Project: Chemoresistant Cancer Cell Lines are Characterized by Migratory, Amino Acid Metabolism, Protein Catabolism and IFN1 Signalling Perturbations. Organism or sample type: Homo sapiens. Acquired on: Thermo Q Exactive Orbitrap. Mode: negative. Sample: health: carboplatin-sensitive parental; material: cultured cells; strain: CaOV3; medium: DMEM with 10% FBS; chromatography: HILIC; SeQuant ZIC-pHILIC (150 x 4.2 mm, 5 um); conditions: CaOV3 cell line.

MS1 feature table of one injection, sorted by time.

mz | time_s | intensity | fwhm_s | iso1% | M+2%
142.0506 | 431 | 2.3e6 | 7 | - | -
257.0778 | 431 | 1.8e6 | 4 | - | -
156.0663 | 431 | 1.8e6 | 4 | - | -
203.0017 | 431 | 1.8e6 | 4 | - | -
98.0609 | 431 | 1.7e6 | 3 | - | -
259.0753 | 431 | 1.7e6 | 4 | - | -
826.1755 | 431 | 1.3e6 | 4 | - | -
682.2064 | 431 | 1.3e6 | 4 | - | -
195.0446 | 431 | 1.2e6 | 6 | - | -
162.9026 | 431 | 1.2e6 | 3 | - | -
273.1319 | 431 | 1.2e6 | 6 | - | -
873.1887 | 431 | 1.2e6 | 5 | - | -
151.0398 | 431 | 1.1e6 | 7 | - | -
111.0196 | 431 | 1.0e6 | 5 | - | -
88.5137 | 431 | 9.4e5 | 5 | - | -
93.0317 | 431 | 9.0e5 | 6 | - | -
173.0452 | 431 | 5.7e5 | 12 | - | -
116.9342 | 432 | 4.7e6 | 22 | - | -
598.2100 | 432 | 3.2e6 | 5 | 33 | -
144.0663 | 432 | 1.8e6 | 8 | - | -
146.0278 | 432 | 1.5e6 | 5 | - | -
160.0436 | 432 | 1.4e6 | 5 | - | -
177.0182 | 432 | 1.4e6 | 6 | - | -
415.0481 | 432 | 1.0e6 | 8 | - | -
202.0508 | 432 | 1.0e6 | 3 | - | -
207.8649 | 433 | 1.2e6 | 23 | - | -
306.1550 | 434 | 3.2e6 | 9 | - | -
254.6973 | 434 | 2.1e6 | 12 | - | -
705.1573 | 434 | 1.9e6 | 9 | 43 | -
292.8010 | 434 | 1.7e6 | 11 | - | -
244.1547 | 434 | 1.6e6 | 11 | - | -
375.0295 | 434 | 1.1e6 | 12 | - | -
119.0169 | 434 | 7.1e5 | 10 | - | -
127.8971 | 435 | 2.5e6 | 14 | - | -
572.1585 | 435 | 2.3e6 | 7 | 31 | -
584.1939 | 435 | 1.6e6 | 10 | - | -
579.9504 | 435 | 1.4e6 | 28 | - | -
729.0844 | 435 | 7.1e5 | 8 | - | -
577.9524 | 435 | 1.1e6 | 27 | - | -
101.0242 | 435 | 9.9e5 | 12 | - | -
